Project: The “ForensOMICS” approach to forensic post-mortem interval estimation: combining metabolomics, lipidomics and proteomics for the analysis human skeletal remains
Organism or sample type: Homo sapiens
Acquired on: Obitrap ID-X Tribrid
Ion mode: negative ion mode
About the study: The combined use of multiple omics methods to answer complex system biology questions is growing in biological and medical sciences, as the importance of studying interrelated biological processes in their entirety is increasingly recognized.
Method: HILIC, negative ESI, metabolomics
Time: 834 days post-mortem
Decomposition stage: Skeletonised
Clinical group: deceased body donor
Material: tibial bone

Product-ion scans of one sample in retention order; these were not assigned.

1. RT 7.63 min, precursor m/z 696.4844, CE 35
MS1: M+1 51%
m/z 95.927 : 263; 100.933 : 999; 115.920 : 381; 144.106 : 299; 158.974 : 775; 441.044 : 275.

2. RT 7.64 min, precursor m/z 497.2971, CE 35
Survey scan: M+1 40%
m/z 90.073 : 15; 250.786 : 15; 265.289 : 15; 286.055 : 56; 299.063 : 20; 342.675 : 16; 391.230 : 27; 497.297 : 999.

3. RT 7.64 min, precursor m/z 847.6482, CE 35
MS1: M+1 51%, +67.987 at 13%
m/z 89.071 : 25; 97.004 : 31; 103.853 : 27; 103.907 : 30; 142.854 : 48; 168.113 : 59; 174.056 : 43; 255.230 : 50; 296.119 : 56; 332.651 : 53; 347.156 : 49; 392.389 : 55; 430.171 : 51; 473.280 : 54; 544.482 : 278; 562.492 : 282; 592.504 : 150; 801.644 : 999.

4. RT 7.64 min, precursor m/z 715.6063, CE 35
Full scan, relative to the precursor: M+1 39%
m/z 94.897 : 732; 111.137 : 903; 169.860 : 850; 248.830 : 954; 309.721 : 999; 320.243 : 825; 334.982 : 858; 476.806 : 829; 482.236 : 858; 606.607 : 851.

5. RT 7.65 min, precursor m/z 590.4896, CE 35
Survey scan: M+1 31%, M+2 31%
m/z 91.586 : 150; 92.598 : 164; 103.253 : 155; 108.906 : 156; 127.552 : 142; 138.809 : 203; 150.344 : 129; 159.018 : 142; 162.373 : 148; 168.710 : 160; 173.401 : 642; 173.410 : 999; 212.053 : 163; 221.733 : 148; 325.577 : 159.

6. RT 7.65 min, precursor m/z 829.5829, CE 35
m/z 100.933 : 595; 112.985 : 321; 113.951 : 311; 122.919 : 340; 133.949 : 360; 158.975 : 488; 165.847 : 384; 186.825 : 483; 310.331 : 532; 339.966 : 441; 769.610 : 999.

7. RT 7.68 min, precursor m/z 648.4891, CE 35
m/z 110.975 : 999; 114.945 : 157; 133.051 : 148; 167.847 : 175; 250.767 : 167; 307.198 : 156; 326.960 : 160; 416.201 : 159; 446.162 : 154; 467.525 : 179; 480.296 : 280; 602.488 : 636; 612.392 : 303.

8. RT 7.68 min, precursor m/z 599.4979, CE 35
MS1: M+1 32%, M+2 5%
m/z 174.955 : 160; 309.846 : 134; 463.272 : 999; 553.320 : 542.

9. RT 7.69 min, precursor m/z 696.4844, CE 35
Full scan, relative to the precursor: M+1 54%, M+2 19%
m/z 99.925 : 20; 100.933 : 876; 115.920 : 622; 116.928 : 20; 158.974 : 999.

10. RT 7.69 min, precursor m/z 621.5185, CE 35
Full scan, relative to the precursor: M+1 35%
m/z 84.008 : 999; 94.059 : 104; 196.037 : 97; 223.133 : 210; 261.181 : 116; 261.715 : 108; 280.263 : 192; 291.121 : 140; 351.180 : 540; 414.069 : 105; 504.341 : 109; 521.430 : 100; 536.503 : 658.

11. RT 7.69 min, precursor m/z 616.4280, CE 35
m/z 78.918 : 242; 124.925 : 27; 146.909 : 31; 181.070 : 30; 184.042 : 28; 375.237 : 167; 462.285 : 104; 480.295 : 999; 554.313 : 36; 570.344 : 633; 604.521 : 33.

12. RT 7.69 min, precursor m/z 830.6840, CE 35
m/z 91.012 : 61; 221.154 : 246; 236.104 : 379; 260.802 : 128; 268.111 : 125; 279.231 : 229; 281.247 : 699; 293.174 : 459; 312.142 : 118; 361.315 : 129; 770.567 : 999; 784.634 : 155.

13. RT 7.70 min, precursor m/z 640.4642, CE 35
m/z 102.956 : 999; 156.092 : 333; 182.851 : 303; 190.882 : 308; 216.172 : 320; 267.301 : 381; 490.084 : 364; 511.249 : 344; 545.762 : 368; 635.387 : 336.

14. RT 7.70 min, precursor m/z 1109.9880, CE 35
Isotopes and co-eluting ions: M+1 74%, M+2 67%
m/z 110.006 : 62; 128.099 : 57; 145.938 : 91; 235.199 : 95; 307.198 : 82; 465.011 : 90; 500.068 : 88; 572.478 : 999; 1038.560 : 103; 1108.438 : 122.

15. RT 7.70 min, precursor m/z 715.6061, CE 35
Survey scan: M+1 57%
m/z 87.015 : 687; 161.877 : 716; 201.187 : 737; 259.960 : 854; 317.126 : 724; 371.991 : 785; 393.963 : 670; 470.369 : 721; 576.194 : 834; 669.412 : 999.

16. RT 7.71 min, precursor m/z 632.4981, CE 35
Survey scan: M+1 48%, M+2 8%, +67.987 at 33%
m/z 96.959 : 999; 96.969 : 202; 137.043 : 67; 202.814 : 75; 267.317 : 83; 351.836 : 70; 402.841 : 81.

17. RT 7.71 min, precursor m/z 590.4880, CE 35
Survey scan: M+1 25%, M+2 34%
m/z 122.992 : 785; 139.175 : 999; 274.012 : 891; 328.315 : 953; 361.299 : 832; 367.930 : 895; 458.321 : 823; 501.916 : 848.

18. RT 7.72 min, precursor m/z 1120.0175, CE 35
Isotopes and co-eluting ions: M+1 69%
m/z 115.965 : 29; 225.809 : 47; 237.221 : 106; 269.973 : 50; 280.263 : 134; 333.040 : 48; 536.502 : 999; 582.508 : 96; 1073.074 : 51.

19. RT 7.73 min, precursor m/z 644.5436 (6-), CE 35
m/z 156.431 : 26; 158.580 : 20; 160.977 : 26; 173.405 : 305; 174.955 : 23; 246.479 : 25; 299.257 : 64; 304.912 : 110; 342.299 : 32; 495.663 : 30; 508.324 : 152; 508.877 : 37; 517.317 : 28; 598.373 : 215; 598.538 : 999; 1733.000 : 34; 1737.320 : 34.

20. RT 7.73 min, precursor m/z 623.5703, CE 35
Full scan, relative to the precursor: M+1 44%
m/z 87.008 : 999; 194.959 : 636; 216.192 : 581; 224.003 : 519; 241.207 : 503; 393.427 : 646; 468.714 : 559; 476.324 : 648; 578.515 : 916; 578.567 : 720.

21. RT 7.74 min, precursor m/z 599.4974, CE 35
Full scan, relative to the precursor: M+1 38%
m/z 76.887 : 304; 102.084 : 287; 122.921 : 310; 152.804 : 259; 161.981 : 329; 397.131 : 322; 463.272 : 999; 553.320 : 554; 587.588 : 349.

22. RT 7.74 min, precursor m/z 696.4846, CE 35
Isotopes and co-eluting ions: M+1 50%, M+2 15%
m/z 99.925 : 18; 100.933 : 945; 115.920 : 510; 116.928 : 17; 158.975 : 999.

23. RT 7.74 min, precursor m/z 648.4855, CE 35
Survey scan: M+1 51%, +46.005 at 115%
m/z 110.975 : 999; 118.007 : 35; 122.954 : 33; 133.006 : 35; 208.951 : 33; 284.880 : 33; 316.127 : 41; 336.310 : 32; 480.294 : 97; 602.487 : 160; 612.394 : 68.

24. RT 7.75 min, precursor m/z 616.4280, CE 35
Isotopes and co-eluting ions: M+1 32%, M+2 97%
m/z 78.918 : 312; 122.952 : 23; 152.145 : 23; 196.821 : 28; 344.700 : 24; 374.239 : 25; 375.237 : 155; 390.837 : 28; 462.284 : 167; 470.859 : 27; 480.295 : 999; 531.952 : 29; 552.336 : 41; 554.315 : 54; 570.345 : 694; 610.573 : 25.

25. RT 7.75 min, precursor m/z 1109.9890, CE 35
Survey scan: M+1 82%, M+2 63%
m/z 122.992 : 62; 141.145 : 48; 157.802 : 64; 196.051 : 63; 219.000 : 68; 524.996 : 62; 533.931 : 67; 572.479 : 999; 581.988 : 66; 644.356 : 67; 665.093 : 74; 692.034 : 74; 1057.175 : 76.

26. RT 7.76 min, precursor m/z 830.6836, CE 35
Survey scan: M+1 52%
m/z 111.074 : 161; 122.947 : 237; 164.111 : 205; 171.048 : 254; 196.232 : 228; 221.153 : 878; 225.124 : 246; 225.208 : 232; 236.104 : 999; 281.247 : 271; 285.069 : 261; 293.174 : 995; 351.019 : 292; 365.223 : 251; 387.200 : 256; 736.525 : 276; 770.567 : 686; 782.594 : 263.

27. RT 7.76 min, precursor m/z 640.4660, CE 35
m/z 79.978 : 140; 102.956 : 999; 132.003 : 150; 196.923 : 138; 372.287 : 145; 379.380 : 151; 410.878 : 143; 541.598 : 129; 542.861 : 155; 594.543 : 482.

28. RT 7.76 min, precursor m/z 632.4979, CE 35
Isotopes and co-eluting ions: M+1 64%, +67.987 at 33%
m/z 85.909 : 87; 96.959 : 999; 96.969 : 295; 122.968 : 109; 162.088 : 81; 244.863 : 89; 278.234 : 93; 311.788 : 98; 348.678 : 86; 398.308 : 120; 507.061 : 114; 598.539 : 666.

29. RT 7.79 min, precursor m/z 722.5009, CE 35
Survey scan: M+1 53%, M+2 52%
m/z 100.934 : 999; 115.921 : 405; 122.857 : 126; 135.094 : 135; 158.976 : 743; 222.208 : 146; 523.009 : 158; 600.849 : 125.

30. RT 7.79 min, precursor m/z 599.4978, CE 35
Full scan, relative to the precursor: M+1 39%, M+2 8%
m/z 122.981 : 319; 167.833 : 304; 222.997 : 279; 238.747 : 326; 463.272 : 931; 539.076 : 329; 553.321 : 999.
